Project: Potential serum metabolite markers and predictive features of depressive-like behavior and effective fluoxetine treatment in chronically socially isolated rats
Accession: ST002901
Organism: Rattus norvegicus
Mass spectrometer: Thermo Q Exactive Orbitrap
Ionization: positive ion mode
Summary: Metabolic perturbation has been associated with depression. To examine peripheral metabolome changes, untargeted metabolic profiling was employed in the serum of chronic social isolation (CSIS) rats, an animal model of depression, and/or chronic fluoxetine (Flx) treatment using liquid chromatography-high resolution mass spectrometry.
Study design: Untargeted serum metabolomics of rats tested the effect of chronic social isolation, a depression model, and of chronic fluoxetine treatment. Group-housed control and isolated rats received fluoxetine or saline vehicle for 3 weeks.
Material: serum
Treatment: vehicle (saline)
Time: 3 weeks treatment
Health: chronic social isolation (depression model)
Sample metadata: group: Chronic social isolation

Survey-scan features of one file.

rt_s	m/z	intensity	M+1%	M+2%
997	126.1024	7.4e5	-	-
997	224.0111	6.7e5	-	-
997	105.0424	6.6e5	-	-
997	153.0656	5.8e5	-	-
997	204.1337	4.9e5	-	-
997	139.9875	4.4e5	-	-
997	110.0198	4.3e5	-	-
997	171.0898	3.5e5	-	-
997	196.0163	3.0e5	-	-
997	180.9891	2.8e5	-	-
997	181.0141	2.5e5	-	-
997	275.0429	2.5e5	-	-
997	181.9879	2.4e5	-	-
997	180.0212	2.4e5	-	-
997	109.0758	2.3e5	-	-
997	124.0867	2.1e5	-	-
997	125.0707	2.0e5	-	-
997	141.9579	2.0e5	-	-
997	157.0058	1.3e5	-	-
997	153.0105	1.2e5	-	-
997	137.9871	1.2e5	-	-
997	270.0638	1.1e5	-	-
997	403.1487	1.1e5	-	-
997	128.9505	8.8e4	-	-
997	274.1865	6.4e4	-	-
997	146.1172	3.7e4	-	-
997	68.0495	3.5e4	-	-
997	362.1795	3.1e4	-	-
1000	214.6465	1.2e5	-	-
1000	135.0550	6.8e4	-	-
1000	152.0816	2.4e4	-	-
1004	302.1339	1.2e6	12	-
1004	132.1017	1.2e6	-	-
1004	88.0755	1.1e6	-	-
1004	60.0558	2.8e5	-	-
1004	151.0350	2.0e5	-	-
1004	192.0738	4.9e4	-	-
1007	221.1491	7.0e5	-	-
1007	209.1280	5.9e5	-	-
1007	242.6413	1.9e5	-	-
1007	337.1707	1.8e5	-	-
1007	178.0583	5.3e4	-	-
1010	147.1054	1.2e6	-	-
1010	179.1280	7.4e5	16	-
1010	130.0801	5.5e5	-	-
1010	227.1133	5.3e5	-	-
1010	357.2486	4.3e5	-	-
1010	147.1034	3.8e5	-	-
1010	61.0286	2.1e5	-	-
1010	74.0230	1.0e5	-	-
1014	191.0762	1.5e6	7	-
1014	293.2174	1.4e6	12	-
1014	85.0840	9.5e5	-	-
1014	169.0944	8.4e5	-	-
1014	112.0754	8.0e5	-	-
1014	90.0944	6.1e5	-	-
1014	154.1231	6.0e5	-	-
1014	84.0572	6.0e5	-	-
1014	61.0398	5.6e5	-	-
1014	101.1072	4.8e5	-	-
1014	102.0912	4.6e5	-	-
1014	60.0446	3.2e5	-	-
1014	359.1631	3.2e5	-	-
1014	247.0369	2.7e5	-	-
1014	67.0417	2.5e5	-	-
1014	72.0807	2.5e5	-	-
1014	369.2485	2.4e5	-	-
1014	76.0392	2.3e5	-	-
1014	136.0997	2.3e5	-	-
1014	315.1993	2.3e5	-	-
1014	111.0914	2.2e5	-	-
1014	399.1434	1.7e5	-	-
1014	154.1296	1.7e5	-	-
1014	369.1184	1.3e5	-	-
1014	113.0596	1.2e5	-	-
1014	527.2498	1.1e5	-	-
1014	537.2055	9.4e4	-	-
1014	242.0581	7.8e4	-	-
1014	118.0648	7.8e4	-	-
1014	272.1707	7.5e4	-	-
1014	82.0650	7.3e4	-	-
1014	493.2417	7.0e4	-	-
1014	215.0872	7.0e4	-	-
1014	106.0649	6.9e4	-	-
1014	331.1641	6.8e4	-	-
1014	525.3730	6.2e4	-	-
1014	136.0755	6.0e4	-	-
1014	196.1256	6.0e4	-	-
1014	337.1811	5.6e4	-	-
1014	142.0860	5.2e4	-	-
1014	123.0894	4.8e4	-	-
1014	91.0946	4.7e4	-	-
1014	140.1066	4.4e4	-	-
1014	203.2225	4.4e4	-	-
1014	207.0510	4.4e4	-	-
1014	116.0793	3.3e4	-	-
1014	226.1644	3.3e4	-	-
1014	115.0694	3.2e4	-	-
1017	347.1365	3.4e5	-	-
1017	758.5665	1.0e5	25	-
1017	83.0402	6.4e4	-	-
1017	810.5973	6.1e4	-	-
1017	128.0815	5.8e4	-	-
1017	185.6296	5.7e4	-	-
1017	171.1125	5.6e4	-	-
1017	315.1870	5.5e4	-	-
1017	133.0317	4.7e4	-	-
1017	522.3540	4.5e4	-	-
1017	199.0903	4.3e4	-	-
1017	546.3518	3.5e4	-	-
1017	786.5967	3.1e4	-	-
1017	127.0499	2.6e4	-	-
1017	318.1287	2.4e4	-	-
1020	83.0727	3.5e4	-	-
1020	117.0658	3.4e4	-	-
1020	255.1334	3.3e4	-	-
1020	254.0934	2.1e4	-	-
1024	247.1777	6.9e4	-	-
1027	205.1543	5.7e5	9	-
1027	123.5940	5.1e5	-	-
1027	268.1625	1.2e5	-	-
1027	229.1541	8.6e4	-	-
1027	124.0957	7.5e4	-	-
1027	117.1020	6.9e4	-	-
1027	83.0444	1.8e4	-	-
1030	88.0755	1.3e6	-	-
1030	130.1588	7.4e5	-	-
1030	128.0704	7.1e5	8	-
1030	61.0398	5.3e5	-	-
1030	204.1338	4.3e5	-	-
1030	114.0912	2.9e5	-	-
1030	76.0392	2.4e5	-	-
1030	226.1156	2.2e5	-	-
1030	120.0654	2.1e5	-	-
1030	263.1107	1.4e5	-	-
1030	121.0682	1.4e5	-	-
1030	260.1962	1.2e5	-	-
1030	187.1439	1.1e5	-	-
1030	155.1176	1.0e5	-	-
1030	188.1151	8.9e4	-	-
1030	279.1543	7.5e4	-	-
1030	141.1020	4.9e4	-	-
1030	123.0913	4.5e4	-	-
1030	150.0909	3.2e4	-	-
1030	319.1604	3.2e4	-	-
1030	167.0893	3.1e4	-	-
1030	173.1283	2.8e4	-	-
1030	126.1023	2.2e4	-	-
1030	77.0911	1.8e4	-	-
1033	118.0861	1.7e6	-	-
1033	104.1068	1.3e6	-	-
1033	83.0577	4.6e5	-	-
1033	279.2019	4.2e4	-	-
1033	171.0762	3.6e4	-	-
1033	246.1331	3.3e4	-	-
1033	164.0916	3.2e4	-	-
1033	94.0619	2.8e4	-	-
1033	157.0970	2.6e4	-	-
1033	255.0032	2.6e4	-	-
1033	152.0358	2.3e4	-	-
1033	242.1023	2.2e4	-	-
1033	160.0754	2.1e4	-	-
1033	139.1226	2.0e4	-	-
1033	96.0571	1.9e4	-	-
1033	189.0802	1.9e4	-	-
1037	265.1863	7.9e5	-	-
1037	164.0736	6.5e5	-	-
1037	177.0607	5.5e5	6	-
1037	190.1566	5.4e5	-	-
1037	144.1380	4.9e5	-	-
1037	155.0788	4.1e5	-	-
1037	134.0940	2.3e5	-	-
1037	319.1054	1.4e5	-	-
1037	233.0213	1.2e5	-	-
1037	331.1319	9.1e4	-	-
1037	97.0759	8.6e4	-	-
1037	309.1505	7.0e4	-	-
1037	128.1431	5.5e4	-	-
1037	163.1155	4.5e4	-	-
1037	222.0853	4.4e4	-	-
1037	201.0719	4.0e4	-	-
1037	139.0864	3.2e4	-	-
1037	87.0997	2.5e4	-	-
1037	167.1063	2.3e4	-	-
1037	137.1070	2.3e4	-	-
1037	113.9633	2.1e4	-	-
1040	133.1050	8.8e4	-	-
1040	211.1413	8.6e4	-	-
1040	170.1172	2.3e4	-	-
1043	244.1286	4.7e5	12	-
1043	153.1132	2.7e5	-	-
1047	136.0867	2.6e4	-	-
1050	130.1054	2.4e4	-	-
1053	114.0661	5.1e5	-	-
1053	195.1602	1.0e5	-	-
1053	213.0978	7.9e4	-	-
1053	112.0993	3.6e4	-	-
1053	81.0471	3.3e4	-	-
1053	126.0183	2.8e4	-	-
1053	200.0403	2.0e4	-	-
1053	133.0316	2.0e4	-	-
1057	90.0548	9.0e5	-	-
1057	144.9819	8.0e5	-	-
1057	141.1132	2.9e5	-	-
1057	114.0912	2.5e5	-	-
1057	76.0393	2.1e5	-	-
1057	260.1711	6.6e4	-	-
1057	178.0706	5.5e4	-	-
1057	127.0863	2.9e4	-	-
1057	153.0325	2.3e4	-	-
1057	176.1132	2.1e4	-	-
1060	128.0618	1.8e4	-	-
1063	104.1068	9.7e5	-	-
1063	163.1074	2.5e5	-	-
1063	170.1649	1.2e5	-	-
1067	145.0970	4.1e4	-	-
1067	123.0912	3.8e4	-	-
1067	520.3098	2.5e4	-	-
1070	130.0861	6.9e5	-	-
1070	114.0660	5.2e5	-	-
1070	141.1132	2.9e5	-	-
1070	331.1467	2.2e5	13	-
1070	310.1683	1.3e5	-	-
1070	150.0581	7.8e4	-	-
1070	189.0730	6.5e4	-	-
1070	273.1437	3.3e4	-	-
1070	195.9932	3.3e4	-	-
1070	167.9983	2.7e4	-	-
1070	132.0806	2.5e4	-	-
1070	239.0966	2.3e4	-	-
1070	204.1228	2.0e4	-	-
1070	300.2010	1.8e4	-	-
1073	151.6253	4.0e5	16	-
1073	213.9825	2.5e4	-	-
1073	180.1017	2.4e4	-	-
1073	520.5070	1.8e4	-	-
1077	189.1343	2.0e5	-	-
1080	144.9819	7.4e5	-	-
1080	295.1494	8.7e4	-	-
1080	83.0688	6.5e4	-	-
1080	137.0820	1.9e4	-	-
1080	133.0631	1.9e4	-	-
1080	136.0480	1.8e4	-	-
1083	88.0505	4.4e4	-	-
1083	127.1228	3.5e4	-	-
1083	406.3282	2.1e4	-	-
1083	257.3027	1.8e4	-	-
1087	309.1649	1.1e6	-	-
1087	232.1400	3.3e5	-	-
1087	276.1659	4.3e4	-	-
1087	140.0816	1.9e4	-	-
1090	291.1544	1.5e5	-	-
1090	353.1286	8.5e4	-	-
1090	83.0806	4.5e4	-	-
1090	761.9339	2.5e4	-	-
1093	139.0976	4.6e5	8	-
1093	122.0711	4.3e4	-	-
1093	170.1284	3.3e4	-	-
1093	218.1492	2.5e4	-	-
1093	152.1068	2.4e4	-	-
1093	394.2999	2.3e4	-	-
1093	75.0570	2.0e4	-	-
1093	106.0860	1.9e4	-	-
1093	153.0908	1.8e4	-	-
1097	74.0600	5.8e5	-	-
1097	69.0447	1.2e5	-	-
1097	250.1771	5.5e4	-	-
1097	413.2650	3.8e4	-	-
1097	164.9203	3.4e4	-	-
1097	83.0401	3.4e4	-	-
1097	193.1431	2.1e4	-	-
1100	662.8829	3.5e4	-	-
1107	248.1598	6.6e4	-	-
1107	168.0652	2.3e4	-	-
1107	138.0660	2.2e4	-	-
1107	166.1224	2.0e4	-	-
1110	118.0861	1.6e6	-	-
1110	88.0756	1.4e6	-	-
1110	90.0548	9.2e5	-	-
1110	144.9819	9.0e5	-	-
1110	130.1589	8.1e5	-	-
1110	90.0912	7.1e5	-	-
1110	114.0660	5.4e5	-	-
1110	128.0704	4.5e5	-	-
1110	60.0558	3.5e5	-	-
1110	125.0150	3.2e5	-	-
1110	141.1132	3.2e5	-	-
1110	114.0912	3.1e5	-	-
1110	102.0548	2.8e5	-	-
1110	61.0286	2.1e5	-	-
1110	76.0392	2.1e5	-	-
1110	209.0538	1.2e5	-	-
1110	161.1282	1.2e5	-	-
1110	110.0599	1.1e5	-	-
1110	152.0703	7.3e4	-	-
1110	142.1225	6.4e4	-	-
1110	239.1482	5.6e4	-	-
1110	238.1114	5.5e4	-	-
1110	251.1850	4.8e4	-	-
1110	156.1381	4.5e4	-	-
1110	77.0700	4.5e4	-	-
1110	216.9223	4.4e4	-	-
1110	230.2111	4.3e4	-	-
1110	156.0418	3.2e4	-	-
1110	83.0409	3.1e4	-	-
1110	150.0911	2.6e4	-	-
1110	85.0759	2.5e4	-	-
1110	178.0859	2.5e4	-	-
1110	144.0806	2.4e4	-	-
1110	151.0863	2.4e4	-	-
1110	172.0577	2.3e4	-	-
1110	140.0704	2.3e4	-	-
1110	254.0935	2.3e4	-	-
1110	134.0598	2.2e4	-	-
1110	140.0105	1.8e4	-	-
1113	84.0573	3.8e5	-	-
1113	103.0864	3.3e4	-	-
1113	143.0812	2.5e4	-	-
1113	210.1333	2.0e4	-	-
1113	189.0801	1.9e4	-	-
1113	156.0718	1.8e4	-	-
1116	368.4240	1.8e4	-	-
1116	242.9249	1.8e4	-	-
1120	156.1493	1.7e5	-	-
1120	83.0525	5.5e4	-	-
1120	209.9457	3.1e4	-	-
1120	786.5971	1.7e4	-	-
1123	130.1337	4.1e5	-	-
1123	113.1072	9.1e4	-	-
1123	148.9932	1.9e4	-	-
1123	84.0610	1.9e4	-	-
1126	117.1385	8.4e5	7	-
1126	114.0660	5.1e5	-	-
1126	72.0808	4.7e5	5	-
1126	60.0446	2.6e5	-	-
1126	166.1224	1.8e4	-	-
1130	126.1024	5.1e5	6	-
1130	109.0759	1.3e5	-	-
1130	125.1071	1.1e5	-	-
1130	172.1441	4.6e4	-	-
1130	201.9906	2.2e4	-	-
1130	277.2001	2.2e4	-	-
1130	184.1442	1.9e4	-	-
1130	148.9350	1.8e4	-	-
1133	135.0026	1.2e5	-	-
1133	107.9667	4.9e4	-	-
1133	270.9770	3.6e4	-	-
1133	100.0788	3.0e4	-	-
1133	152.0996	2.7e4	-	-
1133	121.9742	2.5e4	-	-
1133	154.0496	2.4e4	-	-
1133	101.0610	2.2e4	-	-
1133	153.1019	2.1e4	-	-
1133	164.9298	2.1e4	-	-
1133	134.0810	2.0e4	-	-
1133	269.2104	1.8e4	-	-
1133	225.1957	1.8e4	-	-
1133	77.0911	1.8e4	-	-
1133	136.1119	1.8e4	-	-
1136	82.9448	2.4e4	-	-
1136	89.0595	2.2e4	-	-
1136	238.0268	1.8e4	-	-
1140	81.0427	3.0e4	-	-
1140	782.5656	2.2e4	-	-
1143	126.1275	3.3e4	-	-
1143	143.1540	2.5e4	-	-
1143	166.1071	1.9e4	-	-
1146	874.4464	3.8e5	60	-
1146	80.9478	7.5e4	-	-
1146	317.2177	4.7e4	-	-
1146	204.1227	2.1e4	-	-
1150	874.6971	3.8e5	9	-
1150	874.1958	1.8e5	80	-
1150	879.9424	5.3e4	59	-
1153	104.1068	8.5e5	-	-
1153	188.1754	3.3e5	-	-
1153	879.6908	3.1e4	134	-
1159	70.0651	1.4e5	-	-
1163	130.0861	3.9e5	-	-
1163	141.1132	2.6e5	-	-
1163	132.9870	2.7e4	-	-
1163	810.5968	2.2e4	-	-
1163	169.0969	1.9e4	-	-
1163	174.1598	1.8e4	-	-
1166	74.0942	2.5e4	-	-
1166	170.0960	1.7e4	-	-
1169	238.1088	3.5e4	-	-
1169	125.0425	1.9e4	-	-
1173	81.0470	2.7e4	-	-
1176	128.0704	3.0e5	-	-
1176	113.0835	2.0e5	-	-
1176	131.1289	5.7e4	-	-
1176	208.0601	4.9e4	-	-
1176	154.0859	2.8e4	-	-
1179	174.0082	3.7e4	-	-
1179	100.0788	2.6e4	-	-
1183	104.1068	8.8e5	-	-
1183	113.0837	6.5e5	-	-
1183	136.0867	3.6e5	-	-
1183	96.0635	3.1e5	-	-
